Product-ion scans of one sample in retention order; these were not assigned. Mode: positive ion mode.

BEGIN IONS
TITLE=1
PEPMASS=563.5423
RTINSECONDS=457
163.112 30
165.091 147
177.091 21
191.106 38
195.036 92
205.123 39
264.268 33
265.274 31
307.303 63
371.059 50
401.339 32
411.365 24
429.374 999
545.561 26
563.545 622
END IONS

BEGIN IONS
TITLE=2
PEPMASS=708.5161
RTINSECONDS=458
295.243 70
313.254 148
337.275 67
339.291 655
387.290 484
389.308 45
495.265 47
551.330 76
607.393 145
609.404 46
651.537 329
663.454 242
665.453 84
665.517 46
669.545 723
686.439 451
686.570 999
708.513 554
END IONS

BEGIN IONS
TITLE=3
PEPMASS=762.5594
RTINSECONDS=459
184.073 999
185.075 34
313.274 41
551.325 38
563.542 47
607.389 40
621.572 75
651.536 45
663.456 94
669.548 76
683.503 128
685.436 178
686.440 65
686.570 122
704.557 102
708.514 122
726.542 672
760.197 35
END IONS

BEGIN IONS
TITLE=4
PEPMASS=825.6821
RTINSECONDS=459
184.073 321
726.545 56
762.601 999
766.539 21
END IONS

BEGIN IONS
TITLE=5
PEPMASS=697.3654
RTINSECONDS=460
603.523 30
621.538 82
657.485 173
691.528 999
697.367 165
END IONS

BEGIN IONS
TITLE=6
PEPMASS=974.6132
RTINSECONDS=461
184.073 120
195.035 115
371.225 45
389.305 102
392.291 69
639.572 62
759.532 59
759.560 24
760.587 954
775.486 33
780.591 445
783.651 25
802.636 999
818.286 22
818.547 880
818.639 667
818.699 212
974.623 469
END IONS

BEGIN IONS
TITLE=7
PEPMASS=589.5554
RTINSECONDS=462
149.132 26
252.268 34
264.270 756
265.253 20
282.279 120
298.308 24
307.301 156
544.540 70
562.516 42
562.555 999
562.597 42
571.558 76
589.557 784
END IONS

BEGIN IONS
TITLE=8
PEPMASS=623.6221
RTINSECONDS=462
59.063 74
264.270 78
282.272 42
299.259 338
307.301 55
313.274 278
325.276 231
327.290 35
339.290 338
562.556 163
563.504 999
581.508 53
589.517 67
589.555 282
598.542 288
623.621 374
END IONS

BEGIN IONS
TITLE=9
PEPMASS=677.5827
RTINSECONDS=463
59.063 59
299.261 33
313.251 29
313.277 42
339.289 110
379.284 306
380.288 384
387.294 43
562.552 56
563.505 125
589.556 40
598.540 59
600.509 220
617.178 87
623.620 159
651.529 63
660.533 189
669.550 999
END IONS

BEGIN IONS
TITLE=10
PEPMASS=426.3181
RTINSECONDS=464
86.096 71
136.934 82
162.946 999
166.060 23
180.958 242
184.073 216
184.084 36
198.967 62
222.020 212
240.034 122
258.042 70
264.267 711
264.296 43
426.315 163
END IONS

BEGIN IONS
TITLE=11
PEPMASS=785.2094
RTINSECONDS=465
184.073 195
390.280 21
633.585 29
756.595 147
774.540 24
774.640 999
END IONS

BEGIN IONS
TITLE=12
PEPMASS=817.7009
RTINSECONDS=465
184.073 216
185.076 73
186.077 50
626.586 250
750.578 399
759.577 130
787.672 62
809.586 61
809.654 949
817.690 999
END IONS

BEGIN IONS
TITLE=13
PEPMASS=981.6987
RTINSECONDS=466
184.072 47
652.601 413
776.595 537
787.609 47
787.671 236
835.671 999
981.711 76
END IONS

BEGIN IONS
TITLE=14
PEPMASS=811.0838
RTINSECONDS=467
184.073 662
264.268 77
313.275 557
551.505 593
586.543 137
612.610 38
616.184 46
617.182 171
626.584 67
627.589 599
630.620 141
669.584 106
750.581 62
751.584 999
792.673 319
808.047 30
808.095 38
END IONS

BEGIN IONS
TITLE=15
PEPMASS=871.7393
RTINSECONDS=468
184.073 288
787.671 57
808.591 72
813.689 999
866.667 979
END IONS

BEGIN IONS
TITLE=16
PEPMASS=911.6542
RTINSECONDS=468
184.073 53
554.328 27
792.556 15
808.585 12
813.687 585
852.575 12
866.667 163
871.705 200
911.657 999
END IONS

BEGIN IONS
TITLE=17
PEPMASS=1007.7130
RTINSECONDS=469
184.073 118
554.331 41
762.551 22
813.687 904
866.668 61
871.690 29
871.743 27
911.658 999
1007.727 253
END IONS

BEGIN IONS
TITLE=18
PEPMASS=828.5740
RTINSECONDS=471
184.073 232
790.636 999
END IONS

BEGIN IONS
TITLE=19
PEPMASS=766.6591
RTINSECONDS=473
184.073 148
264.270 133
311.300 111
341.305 63
355.286 104
586.602 34
591.500 146
618.522 128
625.519 139
642.565 37
669.540 38
686.570 113
696.458 30
696.494 40
696.574 57
696.652 442
700.555 387
766.659 999
END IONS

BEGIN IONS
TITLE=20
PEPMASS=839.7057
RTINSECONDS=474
184.074 395
758.573 36
780.565 34
816.656 999
839.697 915
END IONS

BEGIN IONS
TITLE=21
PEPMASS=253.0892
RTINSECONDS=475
59.063 427
116.968 364
134.979 28
152.989 26
195.036 999
237.083 74
253.090 90
END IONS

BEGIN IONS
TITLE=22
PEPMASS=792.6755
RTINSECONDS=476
184.073 618
185.076 108
262.254 106
264.269 82
313.274 58
405.303 99
407.318 177
577.522 93
597.486 174
612.605 83
615.532 71
617.513 229
650.530 112
651.538 731
685.544 79
702.491 83
702.568 999
734.574 203
END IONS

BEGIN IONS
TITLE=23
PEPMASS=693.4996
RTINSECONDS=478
59.063 203
295.193 54
297.256 70
315.270 150
321.211 213
339.221 91
339.290 633
355.281 62
377.236 93
379.284 62
380.288 75
389.307 408
576.512 124
633.480 468
653.554 959
671.562 826
688.219 48
688.589 999
END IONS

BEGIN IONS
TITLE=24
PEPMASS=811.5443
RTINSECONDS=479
184.073 529
217.018 211
264.268 98
616.605 192
617.177 81
617.512 366
631.623 83
633.477 110
653.557 86
655.561 82
671.566 80
688.588 94
693.504 138
693.542 477
752.594 81
793.679 215
796.665 999
811.536 105
END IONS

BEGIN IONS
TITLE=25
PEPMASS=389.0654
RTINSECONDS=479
116.968 138
134.978 21
195.036 999
371.054 180
389.064 38
END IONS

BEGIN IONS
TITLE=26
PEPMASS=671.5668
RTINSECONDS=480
262.253 27
264.268 205
282.279 29
315.268 41
339.289 50
361.276 22
387.288 23
389.308 33
579.532 112
584.581 55
585.523 27
602.526 53
602.589 584
603.541 61
620.524 106
620.592 80
653.559 63
671.561 999
END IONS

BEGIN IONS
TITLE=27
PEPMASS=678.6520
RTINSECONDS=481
59.063 33
263.235 65
264.268 39
315.269 45
339.291 74
379.284 448
381.300 280
387.288 30
407.314 45
573.490 39
579.537 70
601.521 230
602.588 197
620.522 53
653.555 51
661.541 85
671.562 999
678.654 206
END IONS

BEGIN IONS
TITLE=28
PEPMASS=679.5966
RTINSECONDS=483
59.063 46
203.178 62
269.227 111
285.279 39
287.238 102
341.307 999
361.276 178
379.285 236
380.288 277
381.300 243
382.304 289
407.317 62
408.320 126
574.493 155
602.525 279
627.538 181
645.548 130
662.559 275
END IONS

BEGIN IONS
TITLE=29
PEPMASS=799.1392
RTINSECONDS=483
217.017 101
264.270 66
299.063 38
341.019 72
355.074 123
359.030 189
380.289 38
382.305 41
411.050 153
429.091 291
602.532 60
605.076 42
618.620 93
679.576 216
683.526 57
684.206 999
684.531 33
780.675 194
END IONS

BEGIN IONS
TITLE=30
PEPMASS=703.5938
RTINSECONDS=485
59.063 24
184.072 24
550.629 34
667.529 519
667.637 39
683.524 999
END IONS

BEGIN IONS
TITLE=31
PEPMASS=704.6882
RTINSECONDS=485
59.063 452
184.073 60
313.276 31
381.303 22
392.298 21
550.632 36
601.521 24
628.612 63
646.625 28
667.528 516
667.645 42
683.525 999
702.443 24
END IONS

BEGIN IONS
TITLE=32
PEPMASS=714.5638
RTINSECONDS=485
367.322 51
369.303 44
387.291 41
628.604 37
667.532 124
679.570 34
683.526 236
697.578 92
703.582 68
704.576 65
704.670 999
END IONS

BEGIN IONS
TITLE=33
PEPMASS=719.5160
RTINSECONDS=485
59.062 258
319.195 230
321.211 80
337.206 65
339.221 44
367.325 118
369.303 56
375.220 86
387.290 71
659.496 449
667.529 111
679.569 43
683.525 204
697.579 155
703.573 51
704.563 69
704.669 999
714.594 518
END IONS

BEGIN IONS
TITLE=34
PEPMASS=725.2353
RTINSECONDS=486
319.194 64
321.210 26
337.208 35
375.223 34
659.495 136
665.010 31
704.671 118
714.568 26
714.599 56
719.574 999
END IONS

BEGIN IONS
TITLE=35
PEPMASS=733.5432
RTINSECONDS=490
184.073 151
313.275 63
341.305 136
342.310 25
364.265 14
369.336 42
392.294 61
407.318 72
409.328 16
420.324 61
591.568 46
623.509 23
627.552 23
669.544 73
711.559 18
728.587 296
731.233 13
733.542 999
END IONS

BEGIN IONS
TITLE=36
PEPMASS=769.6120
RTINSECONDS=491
184.073 142
367.322 76
392.296 29
617.590 27
628.539 136
758.578 999
END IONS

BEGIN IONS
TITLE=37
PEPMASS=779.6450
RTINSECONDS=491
183.064 240
184.073 26
189.165 22
341.308 23
342.308 20
367.323 34
387.291 35
388.296 24
392.289 34
577.525 42
597.536 49
627.539 31
628.539 418
744.632 31
758.573 903
769.582 999
END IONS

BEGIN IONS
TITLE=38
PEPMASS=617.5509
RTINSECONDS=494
69.076 23
135.116 24
245.234 33
250.251 33
251.258 84
262.251 11
262.269 34
264.266 86
265.272 79
279.266 41
282.286 24
287.239 36
558.159 75
617.551 999
END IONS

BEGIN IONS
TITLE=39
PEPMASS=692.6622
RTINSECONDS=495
264.269 53
311.295 161
342.307 53
369.301 292
379.286 93
393.301 117
395.318 59
407.316 256
561.487 257
575.503 103
577.516 83
589.521 56
631.562 156
648.633 149
649.572 56
666.572 999
666.641 817
692.667 248
END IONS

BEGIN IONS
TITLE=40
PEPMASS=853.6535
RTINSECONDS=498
184.074 221
654.622 38
778.615 83
783.573 26
794.584 158
823.705 20
834.677 20
837.689 141
841.720 982
853.661 999
END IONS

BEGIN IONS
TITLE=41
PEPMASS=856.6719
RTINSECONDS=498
184.073 98
670.596 31
778.605 39
794.586 192
837.686 67
841.716 448
853.661 999
856.681 867
END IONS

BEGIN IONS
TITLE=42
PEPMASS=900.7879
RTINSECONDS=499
184.074 94
573.487 52
601.524 56
603.465 55
603.537 30
629.479 79
797.692 22
815.704 985
842.668 20
842.717 25
856.690 27
873.673 33
873.758 174
883.709 38
900.792 999
END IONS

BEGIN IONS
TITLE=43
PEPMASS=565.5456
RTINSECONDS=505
195.036 200
268.949 24
310.996 35
313.275 53
329.008 93
353.047 24
371.055 538
563.539 999
565.548 92
END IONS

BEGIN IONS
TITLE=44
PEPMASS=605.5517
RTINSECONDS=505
252.268 10
253.272 7
264.269 124
265.272 105
267.268 5
282.277 19
283.283 15
313.274 53
371.056 15
563.540 109
565.543 5
575.596 10
581.546 38
587.597 39
603.641 8
605.557 999
END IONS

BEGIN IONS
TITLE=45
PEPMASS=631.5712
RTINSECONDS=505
252.269 90
253.271 67
264.269 999
265.273 738
282.280 143
283.282 118
587.599 43
601.613 87
605.608 436
613.613 377
623.616 56
629.626 41
END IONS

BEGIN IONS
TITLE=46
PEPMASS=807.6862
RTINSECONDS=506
184.073 89
409.334 39
630.616 66
706.592 48
706.683 999
754.545 52
754.605 125
807.684 179
END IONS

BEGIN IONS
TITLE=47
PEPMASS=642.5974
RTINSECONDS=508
264.268 31
313.276 28
339.290 269
340.292 29
341.306 355
342.310 36
343.316 23
367.320 24
369.302 26
605.552 999
607.559 224
623.562 38
625.570 25
630.621 139
640.591 152
END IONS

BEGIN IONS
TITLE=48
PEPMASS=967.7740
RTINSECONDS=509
631.566 35
668.635 156
704.585 26
745.598 27
792.625 277
851.701 999
967.774 389
END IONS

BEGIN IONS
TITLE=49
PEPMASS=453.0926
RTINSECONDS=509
217.018 473
239.157 28
259.066 999
453.091 105
END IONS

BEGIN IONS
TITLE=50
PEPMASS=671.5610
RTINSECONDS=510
259.065 40
575.505 999
671.568 824
END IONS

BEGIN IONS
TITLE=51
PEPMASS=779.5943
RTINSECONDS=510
575.507 24
597.491 28
671.562 23
685.540 790
721.506 55
721.612 999
779.601 222
END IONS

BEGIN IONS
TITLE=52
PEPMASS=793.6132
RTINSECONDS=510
197.081 65
235.097 16
237.114 20
263.128 11
355.191 18
493.385 15
494.396 18
652.541 24
685.542 237
711.555 27
721.507 25
721.612 282
729.564 28
761.589 22
775.600 13
779.598 110
779.662 12
793.617 999
END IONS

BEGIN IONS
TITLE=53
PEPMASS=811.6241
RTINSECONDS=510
184.073 107
197.081 41
235.098 18
617.179 27
652.540 25
685.542 77
711.550 21
721.610 79
729.561 18
761.589 23
779.599 132
793.618 712
811.618 999
END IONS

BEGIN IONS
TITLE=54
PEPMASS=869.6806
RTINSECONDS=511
59.063 33
184.074 37
197.081 17
235.097 12
575.503 11
613.488 22
711.553 9
729.565 35
786.601 28
793.615 154
811.608 10
811.644 11
829.721 87
844.536 11
844.684 431
851.707 19
869.683 999
END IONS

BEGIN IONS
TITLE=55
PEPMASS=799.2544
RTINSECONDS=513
59.063 82
217.018 450
393.038 22
409.332 37
411.047 775
435.348 121
457.334 29
459.345 20
587.057 139
605.075 231
623.502 49
651.532 55
671.594 21
739.589 53
756.614 930
781.085 65
799.250 999
END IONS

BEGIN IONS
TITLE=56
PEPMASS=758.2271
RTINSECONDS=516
184.073 125
281.051 55
299.063 95
341.021 22
355.071 48
359.030 40
415.039 44
429.089 68
503.108 115
606.557 31
711.558 185
747.502 53
747.622 999
758.222 954
END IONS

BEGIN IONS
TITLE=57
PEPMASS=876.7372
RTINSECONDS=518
293.211 34
395.354 24
549.484 80
575.502 35
577.519 192
579.532 32
603.465 107
603.536 109
605.479 89
650.649 77
657.584 143
668.588 62
668.654 130
675.589 26
692.504 39
692.638 192
859.706 36
876.735 999
END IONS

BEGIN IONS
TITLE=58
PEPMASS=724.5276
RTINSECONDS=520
264.270 27
361.275 21
395.315 98
397.332 101
407.320 52
409.330 40
421.333 96
575.506 98
579.539 118
589.519 105
603.539 40
618.613 32
694.602 373
694.684 999
724.537 68
END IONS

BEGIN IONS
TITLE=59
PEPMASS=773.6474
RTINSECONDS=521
59.063 36
184.072 57
435.350 46
436.346 24
437.360 22
599.500 22
627.534 71
715.586 28
732.554 43
732.614 269
737.569 999
END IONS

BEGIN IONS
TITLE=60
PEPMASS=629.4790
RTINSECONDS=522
250.254 36
252.267 48
264.269 555
282.279 79
293.212 57
588.614 33
597.491 54
599.503 181
600.607 93
618.620 999
629.478 340
END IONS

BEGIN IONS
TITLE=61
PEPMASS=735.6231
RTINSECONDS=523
184.073 64
383.317 45
384.321 100
385.324 92
552.516 24
553.510 108
618.621 26
644.637 40
658.609 999
END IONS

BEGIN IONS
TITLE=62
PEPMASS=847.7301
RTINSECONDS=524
59.063 46
184.073 164
383.320 29
384.318 65
385.327 54
552.506 51
553.513 100
574.486 31
575.493 30
618.629 39
644.637 50
658.609 999
662.616 29
735.493 38
735.582 797
761.591 31
789.630 39
847.719 877
END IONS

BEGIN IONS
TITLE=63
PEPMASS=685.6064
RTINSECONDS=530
313.275 29
341.304 88
369.336 33
383.312 24
384.314 28
385.323 50
386.325 26
409.332 49
410.333 49
411.338 51
412.340 43
573.486 999
579.523 36
580.527 68
607.565 375
642.600 56
685.606 275
END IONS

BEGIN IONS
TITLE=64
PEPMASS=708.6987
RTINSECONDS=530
59.064 155
265.253 35
381.301 32
409.332 999
411.347 239
435.347 293
437.362 88
463.379 37
547.472 46
575.504 400
603.535 578
632.635 64
687.553 160
691.585 48
703.556 27
END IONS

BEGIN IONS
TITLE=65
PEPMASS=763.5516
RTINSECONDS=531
59.063 21
184.073 162
185.075 23
203.180 26
269.228 24
287.238 46
341.305 28
411.347 295
431.316 83
599.501 22
603.539 21
627.535 83
709.567 37
715.587 30
723.622 25
727.563 643
732.612 999
END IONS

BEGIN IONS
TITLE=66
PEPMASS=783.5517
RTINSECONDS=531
184.073 565
185.075 88
411.346 142
431.318 42
599.507 29
627.530 55
709.556 27
715.582 42
727.565 331
732.616 573
732.660 27
763.577 999
763.727 22
781.099 41
END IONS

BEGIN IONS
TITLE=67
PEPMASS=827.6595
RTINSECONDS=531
184.073 174
185.076 22
411.350 29
615.624 22
632.638 25
633.635 152
727.564 76
732.613 105
763.587 203
783.575 999
809.656 50
809.684 27
END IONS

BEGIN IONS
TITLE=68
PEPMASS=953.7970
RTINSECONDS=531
184.073 248
783.570 34
827.702 21
843.732 999
953.790 316
END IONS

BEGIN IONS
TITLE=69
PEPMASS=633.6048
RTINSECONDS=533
252.269 103
253.272 47
264.269 999
265.272 514
282.280 161
283.283 88
368.390 31
369.393 27
603.629 73
614.623 37
615.627 281
631.635 34
END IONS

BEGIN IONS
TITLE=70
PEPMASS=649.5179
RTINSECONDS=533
252.269 102
253.272 67
264.269 917
265.273 814
282.279 129
283.283 104
368.391 32
369.391 35
603.632 42
615.629 159
632.640 20
633.638 999
649.519 781
END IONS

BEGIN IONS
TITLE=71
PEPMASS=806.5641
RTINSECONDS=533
184.073 288
411.348 15
437.360 16
576.514 13
604.539 22
650.445 15
706.465 14
709.617 39
709.700 19
758.570 650
788.544 14
806.559 999
END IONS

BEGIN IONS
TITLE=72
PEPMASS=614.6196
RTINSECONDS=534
179.142 19
264.268 929
368.393 22
614.623 999
END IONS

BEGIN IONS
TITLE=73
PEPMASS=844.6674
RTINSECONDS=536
184.072 492
185.077 60
195.035 403
409.332 20
435.350 200
437.363 185
463.379 23
573.490 38
599.509 21
601.519 299
629.550 76
632.644 21
713.572 76
717.599 45
734.629 592
749.539 125
749.637 999
786.606 212
END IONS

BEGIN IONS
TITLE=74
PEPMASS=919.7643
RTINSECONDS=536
59.063 27
293.210 177
577.519 316
603.464 16
605.479 474
631.494 554
844.679 17
844.728 23
844.755 23
846.643 19
846.696 218
869.729 43
887.738 82
904.769 759
919.767 999
END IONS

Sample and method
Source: Rattus norvegicus
Preparation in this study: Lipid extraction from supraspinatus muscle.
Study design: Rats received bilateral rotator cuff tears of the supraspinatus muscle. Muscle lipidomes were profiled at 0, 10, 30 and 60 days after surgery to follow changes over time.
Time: 30 days after surgery
Material: supraspinatus muscle
Setting: right shoulder
Health: rotator cuff tear
Title: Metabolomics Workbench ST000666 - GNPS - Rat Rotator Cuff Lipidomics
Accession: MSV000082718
